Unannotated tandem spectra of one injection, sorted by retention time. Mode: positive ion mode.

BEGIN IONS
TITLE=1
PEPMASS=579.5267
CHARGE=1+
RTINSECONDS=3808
137.0247 82
151.0773 89
153.0958 50
165.1457 88
239.2502 999
240.1917 100
249.2339 93
267.3236 725
313.2793 49
549.4647 91
END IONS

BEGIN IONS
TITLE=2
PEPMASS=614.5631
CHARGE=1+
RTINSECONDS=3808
264.2421 999
597.6398 37
END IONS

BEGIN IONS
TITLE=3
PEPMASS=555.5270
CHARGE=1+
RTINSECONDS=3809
141.1373 271
171.2082 274
249.0224 273
317.3562 511
509.3456 741
511.4301 691
526.0942 999
532.7930 256
537.4247 280
541.1985 440
END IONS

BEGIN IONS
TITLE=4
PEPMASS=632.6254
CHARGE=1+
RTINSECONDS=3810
252.2652 125
264.2650 999
282.2752 212
368.3836 27
614.6135 20
632.6271 47
END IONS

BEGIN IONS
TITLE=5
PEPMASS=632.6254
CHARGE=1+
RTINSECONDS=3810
264.2577 752
282.2867 81
368.4072 65
602.6996 163
614.6479 999
615.2835 26
END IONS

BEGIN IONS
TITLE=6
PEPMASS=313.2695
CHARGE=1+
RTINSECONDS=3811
95.0843 156
97.0999 47
103.0740 24
109.0997 110
111.1152 15
123.1151 55
137.1305 30
239.2331 41
257.2437 138
313.2692 999
END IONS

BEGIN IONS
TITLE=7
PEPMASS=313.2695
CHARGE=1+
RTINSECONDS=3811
95.1057 222
109.1379 119
111.1164 62
123.0983 144
137.1371 98
151.1389 78
221.2693 139
239.2658 773
257.2253 999
313.2737 665
END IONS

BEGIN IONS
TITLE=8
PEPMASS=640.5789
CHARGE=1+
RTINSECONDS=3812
95.0841 332
264.2645 530
283.2588 815
284.2896 174
311.2910 268
312.2922 126
395.0901 787
585.2257 160
622.6039 999
640.5853 613
END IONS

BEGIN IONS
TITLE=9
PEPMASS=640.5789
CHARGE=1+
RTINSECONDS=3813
264.3067 304
283.2645 135
313.2890 127
339.3596 119
367.4196 147
387.4103 241
388.3071 169
605.5239 239
622.6191 999
623.6285 397
END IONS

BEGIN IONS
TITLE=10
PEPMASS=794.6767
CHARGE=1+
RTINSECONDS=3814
184.0706 42
252.2652 113
264.2648 999
282.2751 116
368.3835 25
614.6141 25
616.6299 47
632.6246 32
END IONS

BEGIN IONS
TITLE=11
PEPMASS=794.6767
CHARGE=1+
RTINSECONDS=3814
264.2498 554
368.3788 28
602.6628 40
614.6778 999
615.3207 34
616.6932 155
632.6477 309
735.6987 88
END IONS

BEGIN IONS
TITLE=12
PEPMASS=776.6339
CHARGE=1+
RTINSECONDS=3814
184.0135 999
185.0091 255
186.0731 94
392.2541 37
591.6664 134
652.7356 51
END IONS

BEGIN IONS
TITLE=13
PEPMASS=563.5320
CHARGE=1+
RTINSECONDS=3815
285.1854 371
507.6032 742
527.6183 285
535.7849 553
536.4572 736
545.5746 999
546.4684 380
547.4996 371
548.2109 764
555.8492 321
END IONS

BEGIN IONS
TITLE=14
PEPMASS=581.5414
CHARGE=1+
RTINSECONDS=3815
95.0843 999
96.0875 316
97.0999 458
109.0997 740
110.1030 237
111.1153 199
123.1151 383
124.1185 141
137.1305 185
239.2330 187
END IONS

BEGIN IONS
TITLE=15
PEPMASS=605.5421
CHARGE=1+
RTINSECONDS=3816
95.0843 999
97.0999 431
109.0997 619
111.1153 182
121.0995 265
123.1151 291
135.1149 248
137.1305 121
149.1302 135
605.5403 207
END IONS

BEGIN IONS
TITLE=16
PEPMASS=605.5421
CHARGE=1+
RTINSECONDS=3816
239.2773 299
247.1938 221
265.1983 754
267.1672 277
293.3007 999
321.3743 233
341.3378 193
349.2730 266
531.7386 238
587.5827 135
END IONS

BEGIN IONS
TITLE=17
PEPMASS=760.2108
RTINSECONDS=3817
149.0427 445
184.0705 999
221.0810 286
281.0469 490
299.0573 559
301.0548 261
355.0646 259
359.0228 311
361.0212 242
417.0283 345
END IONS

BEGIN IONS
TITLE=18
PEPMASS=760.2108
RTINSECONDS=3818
281.0502 763
282.0495 330
283.0271 408
392.3435 193
429.1147 264
431.1028 440
503.1421 343
504.1615 366
505.1328 999
619.6672 239
END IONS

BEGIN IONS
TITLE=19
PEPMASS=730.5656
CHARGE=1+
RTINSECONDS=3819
95.0843 45
121.0995 41
135.1149 41
184.0705 164
294.3116 78
339.2845 999
364.2560 46
367.3155 289
392.2869 161
675.1958 41
END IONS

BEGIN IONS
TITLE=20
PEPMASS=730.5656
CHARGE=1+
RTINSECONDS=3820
339.3589 257
364.2759 297
367.3098 286
392.2918 910
641.8694 169
675.2397 891
676.7189 199
684.6583 245
712.1829 999
712.9767 495
END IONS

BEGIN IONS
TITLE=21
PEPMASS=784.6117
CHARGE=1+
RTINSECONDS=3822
95.0844 100
184.0704 707
294.3110 125
311.2526 65
339.2842 495
390.2707 123
392.2863 147
393.3308 999
395.3460 677
421.3611 185
END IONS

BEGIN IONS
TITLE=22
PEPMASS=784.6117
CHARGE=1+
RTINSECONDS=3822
364.2808 150
390.2881 657
392.3231 999
393.3897 349
395.4502 198
421.4691 71
446.3520 547
474.4816 103
725.5927 229
766.6697 488
END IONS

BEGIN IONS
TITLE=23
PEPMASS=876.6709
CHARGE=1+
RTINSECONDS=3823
183.9867 999
464.5097 41
492.4159 62
493.4080 36
638.5538 34
693.6161 87
816.7325 106
817.7003 196
858.7678 87
859.9318 38
END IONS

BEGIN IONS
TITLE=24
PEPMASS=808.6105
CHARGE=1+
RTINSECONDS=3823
146.9796 806
164.0060 412
184.0704 914
350.3729 351
361.2688 999
389.2990 276
448.3484 420
625.5035 357
749.5370 326
765.5577 376
END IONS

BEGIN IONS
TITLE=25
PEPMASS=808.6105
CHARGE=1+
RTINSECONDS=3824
441.0408 37
448.3868 86
616.8158 85
625.6472 80
628.7204 419
646.7355 198
693.7354 35
710.6005 38
749.6454 999
765.7325 73
END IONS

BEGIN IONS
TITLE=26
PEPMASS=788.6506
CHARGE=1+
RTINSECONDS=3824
184.0296 999
185.0973 367
490.4391 85
511.6596 110
555.2794 101
665.6519 249
731.7161 105
734.5994 211
759.6338 179
771.9785 84
END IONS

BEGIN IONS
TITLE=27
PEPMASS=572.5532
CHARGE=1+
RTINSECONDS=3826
173.2137 259
268.2529 342
337.3414 273
415.4373 308
510.1061 247
512.4843 580
518.3359 327
536.4587 291
554.3495 999
555.4036 895
END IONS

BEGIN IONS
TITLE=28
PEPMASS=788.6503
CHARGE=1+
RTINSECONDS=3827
183.9884 999
186.0865 87
352.0479 40
468.3595 33
550.4650 36
646.6081 42
664.6750 29
665.6902 42
732.1089 54
770.7092 90
END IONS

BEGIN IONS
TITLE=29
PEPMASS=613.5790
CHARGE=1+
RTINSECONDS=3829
106.8843 31
129.8739 30
233.2468 28
264.2645 999
265.2679 799
324.9690 31
330.2836 28
398.7266 32
475.7053 32
611.3920 27
END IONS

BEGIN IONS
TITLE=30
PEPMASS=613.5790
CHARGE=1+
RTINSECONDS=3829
264.2281 999
265.3186 510
297.2986 183
356.2098 201
357.0613 533
358.1460 254
359.1349 172
577.5745 154
595.5645 703
596.5076 495
END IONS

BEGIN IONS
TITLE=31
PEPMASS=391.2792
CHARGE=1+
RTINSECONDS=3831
294.3262 999
299.0917 27
END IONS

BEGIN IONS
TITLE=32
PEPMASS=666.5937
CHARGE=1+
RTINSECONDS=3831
311.2834 999
339.2487 146
356.3906 46
367.2512 188
609.4938 40
610.4874 122
630.9166 31
631.6002 504
648.6118 210
649.5484 274
END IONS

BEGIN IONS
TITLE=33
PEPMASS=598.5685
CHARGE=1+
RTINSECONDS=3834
241.9492 139
263.3062 510
292.3346 371
301.2049 378
339.3977 335
361.2620 377
443.3283 357
538.7141 369
580.3979 999
581.6349 698
END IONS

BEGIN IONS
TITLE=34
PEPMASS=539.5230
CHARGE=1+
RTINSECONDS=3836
99.0157 536
225.1903 795
227.0299 623
257.1466 536
369.2141 625
422.4401 408
510.1896 999
521.3463 714
522.6389 452
523.8168 469
END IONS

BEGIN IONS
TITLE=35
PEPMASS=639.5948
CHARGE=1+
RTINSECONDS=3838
283.2503 908
284.2235 640
311.2763 999
313.2117 139
357.4230 272
396.4213 136
581.2942 322
584.1133 163
621.5960 926
622.6070 463
END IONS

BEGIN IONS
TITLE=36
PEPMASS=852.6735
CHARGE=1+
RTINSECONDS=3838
184.0078 959
184.9989 58
669.8502 82
711.7971 271
793.6609 999
809.8379 94
823.0062 56
834.7614 75
836.7228 70
843.3717 73
END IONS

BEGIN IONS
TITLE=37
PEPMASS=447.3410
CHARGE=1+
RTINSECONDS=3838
109.0473 33
149.0211 999
208.1486 36
315.9271 28
326.0209 32
349.3607 264
358.1801 33
432.8645 32
END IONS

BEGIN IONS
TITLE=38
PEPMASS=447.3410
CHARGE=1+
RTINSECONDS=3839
141.1767 295
237.2382 169
279.2958 104
289.2944 999
293.3538 187
307.2301 143
389.3196 219
429.4318 604
431.2699 409
434.1048 162
END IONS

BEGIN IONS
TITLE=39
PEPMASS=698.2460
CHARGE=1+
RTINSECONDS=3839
207.0799 156
221.0442 691
281.1231 118
295.0594 754
311.3036 258
312.2932 157
369.1010 999
443.0891 241
680.5927 174
681.2755 526
END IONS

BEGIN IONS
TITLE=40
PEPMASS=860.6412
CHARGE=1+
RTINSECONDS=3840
91.0530 32
93.0687 48
95.0843 39
107.0840 33
121.0997 33
184.0705 999
185.0743 61
376.3883 92
387.2840 669
474.3633 160
END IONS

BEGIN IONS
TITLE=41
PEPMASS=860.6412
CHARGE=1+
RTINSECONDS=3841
184.0412 211
387.3534 265
474.3702 999
603.9980 216
677.6484 183
719.7786 159
800.4841 195
801.6327 933
802.7614 210
817.6067 350
END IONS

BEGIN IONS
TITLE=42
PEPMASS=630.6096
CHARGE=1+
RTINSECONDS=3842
252.2649 113
264.2646 999
282.2749 198
612.5988 22
END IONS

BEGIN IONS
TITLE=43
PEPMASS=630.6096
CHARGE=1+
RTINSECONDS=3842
264.2055 653
265.1954 101
282.1876 72
293.2794 90
349.3224 48
366.3402 49
575.5712 37
600.6088 181
612.6503 999
630.6136 162
END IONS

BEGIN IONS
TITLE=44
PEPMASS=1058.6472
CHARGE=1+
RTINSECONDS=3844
389.9941 319
454.3535 296
482.3140 534
748.7267 376
749.7235 410
999.8536 345
1026.5778 271
1040.2955 699
1041.0107 295
1058.6387 999
END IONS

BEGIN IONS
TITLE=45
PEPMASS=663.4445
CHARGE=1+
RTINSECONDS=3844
551.3743 156
607.4097 999
608.0718 38
645.6547 28
END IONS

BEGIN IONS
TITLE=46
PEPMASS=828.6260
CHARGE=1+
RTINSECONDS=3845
184.0732 484
184.9626 131
186.0085 81
546.4628 26
687.6537 999
699.9249 31
769.5099 89
785.5759 77
800.9436 31
810.6791 36
END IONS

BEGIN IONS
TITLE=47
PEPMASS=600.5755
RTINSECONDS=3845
317.3137 787
348.2228 837
349.7265 384
360.8774 506
513.4067 409
539.9814 633
543.0972 999
572.5124 806
575.1983 501
583.3585 887
END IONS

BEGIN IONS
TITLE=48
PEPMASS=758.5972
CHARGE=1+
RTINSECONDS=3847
184.0161 106
281.0287 66
339.3182 113
364.2632 689
367.3304 256
392.3259 999
395.3629 275
420.3355 575
503.1410 65
740.6379 350
END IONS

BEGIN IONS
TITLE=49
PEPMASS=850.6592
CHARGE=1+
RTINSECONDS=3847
184.0841 368
536.5646 56
554.6883 86
667.6125 98
709.6864 476
727.6335 122
790.7249 84
791.6361 688
807.6685 999
828.8160 48
END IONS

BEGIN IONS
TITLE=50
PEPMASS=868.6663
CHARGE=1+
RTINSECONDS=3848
183.9966 999
208.0204 72
464.3768 119
490.5495 129
661.7452 151
770.6700 101
781.8892 102
786.7345 87
809.7089 231
825.6149 131
END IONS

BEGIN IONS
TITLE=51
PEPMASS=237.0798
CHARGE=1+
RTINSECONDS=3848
116.9665 999
134.9768 102
152.9870 28
195.0333 816
237.0803 20
END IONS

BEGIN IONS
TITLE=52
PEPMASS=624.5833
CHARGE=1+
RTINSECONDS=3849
297.2254 111
369.2130 89
424.2110 73
552.7254 76
563.3207 89
581.8673 65
589.6590 606
606.5228 836
607.6047 999
616.1062 156
END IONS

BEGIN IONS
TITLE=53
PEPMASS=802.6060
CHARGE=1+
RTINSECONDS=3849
184.0081 999
185.0352 179
278.1529 36
369.3726 32
509.3919 51
661.7845 257
662.5052 40
759.6433 195
772.7451 64
784.7876 195
END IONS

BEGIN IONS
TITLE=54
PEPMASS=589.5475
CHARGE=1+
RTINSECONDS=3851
95.0843 262
97.0999 999
109.0997 191
111.1153 519
121.0996 103
123.1151 92
125.1306 96
135.1149 106
149.1304 63
589.5492 129
END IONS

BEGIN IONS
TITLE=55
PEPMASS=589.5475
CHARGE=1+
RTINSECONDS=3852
134.9991 108
163.1524 124
219.1415 104
237.1384 104
247.3102 103
289.2877 457
307.2559 999
323.2876 103
571.1522 114
571.7663 146
END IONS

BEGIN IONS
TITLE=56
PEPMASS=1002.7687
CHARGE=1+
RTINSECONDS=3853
392.3031 142
426.0703 52
442.2141 171
546.4103 43
660.7377 253
678.8465 67
904.7976 50
942.8678 151
984.8252 999
985.8004 58
END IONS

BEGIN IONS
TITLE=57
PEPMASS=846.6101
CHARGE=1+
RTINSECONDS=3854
124.9983 25
146.9798 152
184.0707 999
185.0742 58
186.0749 47
641.5783 36
661.5985 23
663.5588 108
787.5500 169
END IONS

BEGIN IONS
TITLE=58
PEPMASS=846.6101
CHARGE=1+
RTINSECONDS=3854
506.2932 67
590.6780 65
595.5760 64
643.6471 73
723.6824 95
748.5873 130
787.6721 999
788.6572 77
828.9467 67
830.3799 74
END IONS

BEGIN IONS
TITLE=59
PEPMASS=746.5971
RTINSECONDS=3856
184.0659 999
448.1916 55
463.2876 97
549.4229 64
605.7827 87
648.2008 95
683.8846 58
687.9839 70
727.8070 73
734.8229 73
END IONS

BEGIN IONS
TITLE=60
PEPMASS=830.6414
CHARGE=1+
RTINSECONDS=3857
183.9753 255
645.6737 33
687.7119 81
688.7087 84
689.6656 999
707.7861 42
743.5812 23
771.8429 21
787.6007 104
812.9932 43
END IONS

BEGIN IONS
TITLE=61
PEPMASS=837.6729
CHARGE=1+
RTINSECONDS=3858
146.9796 247
184.0705 825
615.6174 20
633.5633 39
633.6400 20
654.6046 127
655.6106 999
778.5946 30
779.6018 431
END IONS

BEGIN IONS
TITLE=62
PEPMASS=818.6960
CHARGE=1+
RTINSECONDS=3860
124.9981 31
184.0706 999
185.0742 259
186.0749 147
END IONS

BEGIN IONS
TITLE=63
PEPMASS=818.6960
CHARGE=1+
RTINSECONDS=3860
183.9863 999
185.0051 385
185.9906 201
464.4915 35
633.6105 153
677.6757 28
759.5796 560
760.5431 28
775.6522 46
800.7057 225
END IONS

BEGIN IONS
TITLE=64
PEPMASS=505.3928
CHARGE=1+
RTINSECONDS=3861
95.0844 574
97.0998 258
108.0428 999
109.0998 578
111.1158 182
123.1153 405
137.1310 243
151.1469 195
446.2651 177
458.3391 224
END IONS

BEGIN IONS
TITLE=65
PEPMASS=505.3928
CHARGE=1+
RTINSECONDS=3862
240.1519 426
371.9406 393
385.1770 780
416.1358 507
435.4989 538
449.3625 983
486.1747 531
487.3921 999
495.1910 413
499.2175 696
END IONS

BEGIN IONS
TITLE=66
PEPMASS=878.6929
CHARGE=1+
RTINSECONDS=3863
184.1073 553
185.0583 38
592.6008 57
695.6858 300
737.8094 627
819.6581 999
835.7339 42
849.3700 55
860.6948 182
869.2413 51
END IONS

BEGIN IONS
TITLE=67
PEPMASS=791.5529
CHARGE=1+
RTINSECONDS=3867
124.9982 22
184.0706 999
185.0741 240
186.0748 145
187.0782 21
709.3545 20
END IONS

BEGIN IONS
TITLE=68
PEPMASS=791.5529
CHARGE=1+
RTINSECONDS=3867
183.9785 226
184.9862 121
186.0798 31
605.6477 108
606.5654 999
667.8035 86
732.5577 106
761.5060 50
773.7477 79
774.9491 43
END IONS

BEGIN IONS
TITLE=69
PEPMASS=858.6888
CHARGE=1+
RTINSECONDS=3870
184.0349 608
533.7962 404
631.5532 231
717.6074 306
799.6243 943
813.0031 320
815.8314 999
840.7512 901
849.5275 922
850.1854 331
END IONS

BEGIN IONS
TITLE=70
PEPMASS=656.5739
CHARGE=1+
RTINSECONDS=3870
95.0842 245
109.0997 187
183.1716 190
262.2495 113
292.2940 99
383.3087 127
411.3410 245
439.3719 999
467.4033 169
495.4359 76
END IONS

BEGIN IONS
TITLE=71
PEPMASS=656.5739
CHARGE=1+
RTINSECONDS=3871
383.3246 133
411.3479 310
439.3338 999
467.4313 223
495.4140 189
537.5080 35
638.5936 145
639.5861 58
END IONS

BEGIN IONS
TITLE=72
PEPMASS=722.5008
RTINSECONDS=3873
184.0024 999
185.0786 199
186.1084 65
364.2652 29
663.4962 23
703.8539 20
704.6180 102
705.6052 313
713.0049 21
END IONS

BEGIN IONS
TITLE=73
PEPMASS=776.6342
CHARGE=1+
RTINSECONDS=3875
183.9910 999
184.9603 220
185.9776 116
392.2192 44
591.5817 198
635.5808 45
652.6560 40
733.5966 22
758.6707 28
776.6301 29
END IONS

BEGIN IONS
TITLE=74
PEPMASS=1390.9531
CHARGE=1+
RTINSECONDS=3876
784.4421 403
838.8781 852
871.7429 387
1186.8770 513
1247.0366 397
1330.1477 570
1353.8481 400
1372.4530 691
1373.2722 488
1374.1071 999
END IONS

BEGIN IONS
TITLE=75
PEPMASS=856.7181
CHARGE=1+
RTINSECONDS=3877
184.0595 538
492.3692 116
643.7281 103
769.6211 320
772.7660 91
797.6304 299
800.7012 159
813.5791 482
838.7157 417
856.7106 999
END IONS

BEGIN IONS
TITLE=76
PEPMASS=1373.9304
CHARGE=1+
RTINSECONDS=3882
604.6810 482
795.9143 477
929.4486 458
1039.2322 841
1057.6742 999
1059.9934 926
1075.7054 510
1222.8663 550
1227.1309 630
1355.4498 763
END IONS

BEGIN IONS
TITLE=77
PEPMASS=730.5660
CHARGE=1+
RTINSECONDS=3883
95.0844 34
109.0997 33
135.1150 31
184.0705 267
265.2489 32
294.3115 73
339.2844 999
364.2564 50
367.3154 310
392.2868 154
END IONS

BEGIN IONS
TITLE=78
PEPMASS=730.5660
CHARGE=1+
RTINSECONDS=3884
184.0059 28
339.2821 220
364.2419 308
367.4059 84
391.3621 32
392.2945 999
589.5997 105
712.5297 244
713.4854 22
END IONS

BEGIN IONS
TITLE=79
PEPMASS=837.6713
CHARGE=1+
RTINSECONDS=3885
146.9795 130
614.6133 22
632.6245 24
654.6058 999
778.5969 412
837.6689 34
END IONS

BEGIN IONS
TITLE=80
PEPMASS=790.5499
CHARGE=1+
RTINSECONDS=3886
184.0804 999
444.2776 251
505.4138 253
506.2758 201
644.8102 544
666.6941 720
704.5138 260
731.4486 505
747.6106 258
772.6188 587
END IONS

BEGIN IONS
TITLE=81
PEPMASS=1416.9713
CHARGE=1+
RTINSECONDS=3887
763.7050 665
824.6191 710
826.5337 644
865.7122 617
871.5046 607
999.4415 627
1106.7069 619
1393.3556 999
1399.1282 683
1400.2439 974
END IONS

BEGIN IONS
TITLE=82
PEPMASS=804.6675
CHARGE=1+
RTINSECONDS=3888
183.9847 999
185.0516 204
186.0072 134
619.5920 47
658.9720 24
663.6638 111
680.6436 129
745.5553 35
776.9990 27
786.6597 40
END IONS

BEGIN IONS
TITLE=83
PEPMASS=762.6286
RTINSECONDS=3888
184.0346 999
185.0995 56
493.8888 37
574.6244 48
638.7053 49
639.5494 229
640.6243 40
665.4817 48
706.4862 38
743.9662 77
END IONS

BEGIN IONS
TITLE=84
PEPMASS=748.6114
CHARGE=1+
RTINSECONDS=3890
184.0379 999
345.2244 23
364.4003 28
398.1037 53
478.4086 47
510.5589 37
651.5902 50
674.7202 36
689.4969 48
703.8578 26
END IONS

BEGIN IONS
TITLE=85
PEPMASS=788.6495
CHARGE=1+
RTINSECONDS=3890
184.0327 999
505.3705 58
560.5945 74
642.8356 69
752.5391 80
755.6030 59
756.4723 57
759.3669 85
760.0743 72
776.0221 62
END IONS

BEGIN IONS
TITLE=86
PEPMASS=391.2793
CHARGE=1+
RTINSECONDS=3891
113.1442 71
203.2159 63
293.2386 61
294.3687 999
320.3918 90
334.2864 87
345.0777 71
346.2094 62
373.4254 236
375.1976 124
END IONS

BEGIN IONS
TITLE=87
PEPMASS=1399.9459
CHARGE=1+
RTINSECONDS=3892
523.5428 665
577.6479 616
824.4349 457
825.6075 399
852.3219 572
1067.6807 393
1315.4204 421
1353.5830 368
1356.1732 429
1382.2877 999
END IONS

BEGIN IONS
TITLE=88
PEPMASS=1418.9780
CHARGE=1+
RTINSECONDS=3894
843.3884 479
853.7053 479
854.5709 606
869.6132 394
871.4640 999
872.2736 509
898.3920 406
1342.8347 366
1360.5206 452
1400.4061 384
END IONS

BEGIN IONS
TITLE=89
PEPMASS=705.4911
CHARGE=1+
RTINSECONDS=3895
184.0708 309
185.0742 38
327.0737 274
453.2126 730
579.3520 999
705.4915 694
END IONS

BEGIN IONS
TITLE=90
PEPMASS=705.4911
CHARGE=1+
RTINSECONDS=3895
453.2230 106
579.3837 999
580.3502 70
END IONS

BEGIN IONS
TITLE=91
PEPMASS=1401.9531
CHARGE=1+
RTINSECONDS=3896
1021.8186 492
1194.3942 580
1271.2683 553
1341.2535 578
1343.3721 999
1348.1736 422
1356.3925 772
1364.3280 532
1369.1760 529
1383.9113 991
END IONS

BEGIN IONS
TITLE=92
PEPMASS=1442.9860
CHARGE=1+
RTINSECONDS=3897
666.8253 683
763.5592 458
823.8278 541
850.8590 465
869.4424 605
871.4668 999
1077.6843 503
1173.2323 610
1277.7494 637
1379.5793 459
END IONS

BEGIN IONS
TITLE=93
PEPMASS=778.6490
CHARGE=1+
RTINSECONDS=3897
124.9982 33
146.9798 115
184.0708 999
185.0743 244
186.0751 106
654.6068 458
END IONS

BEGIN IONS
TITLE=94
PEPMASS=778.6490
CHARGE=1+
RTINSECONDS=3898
184.0258 220
185.0895 65
186.0516 29
392.2950 33
654.6912 999
735.5273 31
760.6757 29
END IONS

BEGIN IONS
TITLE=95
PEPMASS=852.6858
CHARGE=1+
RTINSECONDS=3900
183.9714 999
504.5267 36
586.3679 38
647.6974 36
669.7742 72
711.7390 583
765.6832 29
792.8464 114
793.7234 850
809.6215 90
END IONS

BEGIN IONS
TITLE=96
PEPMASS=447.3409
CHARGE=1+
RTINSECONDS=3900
141.0932 584
278.3195 96
289.1473 999
305.1786 107
307.2855 272
347.3450 96
389.0679 76
429.4837 189
430.3595 301
431.1592 203
END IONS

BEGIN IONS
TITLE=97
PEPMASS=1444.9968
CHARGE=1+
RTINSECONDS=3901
843.4467 688
851.6116 617
853.4924 736
869.5112 962
870.3749 726
871.6007 999
872.5591 538
879.6246 928
898.6373 853
1426.7856 588
END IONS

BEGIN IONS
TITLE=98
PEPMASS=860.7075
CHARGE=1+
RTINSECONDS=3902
578.3309 267
762.4868 309
799.5977 274
800.5354 292
801.5791 338
802.9504 299
817.6161 999
830.6075 358
842.5934 256
851.3591 427
END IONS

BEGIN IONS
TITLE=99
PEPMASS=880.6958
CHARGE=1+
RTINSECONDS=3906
184.0183 789
185.0522 142
697.6357 185
739.8409 76
820.6398 93
821.6611 999
822.5812 83
837.6776 119
862.5466 124
871.3571 89
END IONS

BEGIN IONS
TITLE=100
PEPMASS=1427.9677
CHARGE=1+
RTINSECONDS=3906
639.5070 269
824.4751 630
1111.3353 258
1173.8888 246
1263.5852 266
1353.1121 353
1368.2236 999
1376.2406 264
1384.2341 265
1409.8778 260
END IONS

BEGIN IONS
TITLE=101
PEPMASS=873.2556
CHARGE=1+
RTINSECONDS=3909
184.1075 175
464.4578 111
492.5675 272
688.8118 296
813.6444 999
814.7623 779
830.7369 123
845.8809 110
855.0885 157
855.9498 233
END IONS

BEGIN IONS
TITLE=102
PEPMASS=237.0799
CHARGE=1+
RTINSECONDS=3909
116.9665 999
134.9767 101
152.9870 27
195.0332 845
237.0798 29
END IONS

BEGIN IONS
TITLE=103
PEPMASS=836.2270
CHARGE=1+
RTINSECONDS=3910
149.0426 999
221.0811 658
223.0772 365
225.0394 376
283.0443 362
285.0056 458
287.0025 414
299.0576 459
301.0550 461
357.0623 545
END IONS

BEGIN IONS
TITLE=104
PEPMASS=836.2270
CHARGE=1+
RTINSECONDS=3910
355.1536 29
568.4275 30
748.5558 39
775.5493 30
776.6653 999
777.6804 288
792.7107 126
806.4884 42
817.7053 37
818.8728 32
END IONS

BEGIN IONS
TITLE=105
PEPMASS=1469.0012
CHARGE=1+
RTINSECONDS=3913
851.3840 613
866.5385 554
869.5090 482
871.4424 520
879.3855 999
895.6992 816
897.5529 568
1351.9237 466
1410.3409 528
1451.5681 454
END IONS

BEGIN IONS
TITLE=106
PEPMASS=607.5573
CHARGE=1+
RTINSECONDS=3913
95.0843 795
97.0999 378
109.0997 596
111.1153 205
123.1151 327
137.1305 150
151.1458 50
249.2541 65
267.2644 181
607.5565 999
END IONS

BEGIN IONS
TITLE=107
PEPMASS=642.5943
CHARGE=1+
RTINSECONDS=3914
264.1842 662
313.3346 80
341.3176 999
582.6111 98
584.2651 73
607.0955 145
607.7200 873
612.8760 95
624.6746 582
625.5086 420
END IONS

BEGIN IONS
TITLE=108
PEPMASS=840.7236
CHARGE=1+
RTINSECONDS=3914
184.0682 349
545.4244 204
589.8640 89
695.8217 139
717.7140 489
782.0631 369
782.8096 999
783.8624 175
823.7922 84
832.3079 91
END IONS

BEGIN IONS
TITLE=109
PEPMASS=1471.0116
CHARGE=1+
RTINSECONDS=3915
573.6266 265
852.6030 392
869.4473 999
870.4987 585
871.5768 476
872.6603 322
895.5492 279
896.6520 278
897.6217 687
898.5721 401
END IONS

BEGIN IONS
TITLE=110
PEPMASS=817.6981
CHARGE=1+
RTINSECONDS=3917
184.0173 999
185.0814 141
186.1174 32
676.6572 28
758.7035 25
799.7981 184
END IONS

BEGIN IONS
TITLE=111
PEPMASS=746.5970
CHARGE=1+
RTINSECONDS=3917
184.0459 999
185.0169 121
605.6492 30
606.6099 22
704.6562 23
END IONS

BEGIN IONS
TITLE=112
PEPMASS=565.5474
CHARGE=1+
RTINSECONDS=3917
95.0843 581
97.0999 305
99.1154 183
109.0997 405
123.1151 215
239.2331 377
282.2749 315
297.2745 294
310.3055 282
565.5482 999
END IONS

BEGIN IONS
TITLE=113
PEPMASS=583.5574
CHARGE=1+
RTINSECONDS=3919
226.2268 226
302.3206 349
380.2650 456
401.2758 348
455.2989 453
467.4458 277
509.2516 380
521.5818 354
523.2872 999
541.5140 371
END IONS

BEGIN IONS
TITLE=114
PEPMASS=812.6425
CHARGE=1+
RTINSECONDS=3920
184.0703 979
207.9948 361
339.2841 999
367.3151 97
376.3864 78
421.3616 167
423.3764 264
449.3917 88
474.3633 178
605.5410 98
END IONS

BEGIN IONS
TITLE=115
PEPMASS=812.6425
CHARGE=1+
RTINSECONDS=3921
184.1391 169
207.9558 280
474.5350 377
605.7437 197
632.8140 135
714.5853 219
725.5823 229
753.5812 999
754.5828 125
794.6677 311
END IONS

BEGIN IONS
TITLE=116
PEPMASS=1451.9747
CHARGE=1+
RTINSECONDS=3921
575.6766 501
601.9099 443
602.5790 311
849.6023 899
850.5603 743
851.5671 578
875.7631 329
876.6060 886
877.5552 999
891.6587 288
END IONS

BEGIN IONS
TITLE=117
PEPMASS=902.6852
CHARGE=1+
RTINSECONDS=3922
184.0012 439
464.4178 61
492.5442 55
520.4855 72
592.4658 26
719.6847 32
761.7314 46
842.6096 464
843.7712 999
884.9976 56
END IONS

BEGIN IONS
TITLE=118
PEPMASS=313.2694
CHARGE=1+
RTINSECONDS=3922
95.0843 193
97.0999 68
103.0740 30
109.0997 136
111.1155 16
123.1151 60
137.1305 29
239.2334 41
257.2436 133
313.2691 999
END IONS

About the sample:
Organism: Homo sapiens
Mass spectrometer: LTQ Orbitrap Velos
Sample: method: lipidomics LC-MS/MS, positive mode, C18 column, LTQ Orbitrap Velos; time: 0 h; material: cultured lung cells, lipid extract; strain: Calu-3; treatment: mock infection; extract: MPLEx chloroform/methanol, organic phase (lipids)
Study: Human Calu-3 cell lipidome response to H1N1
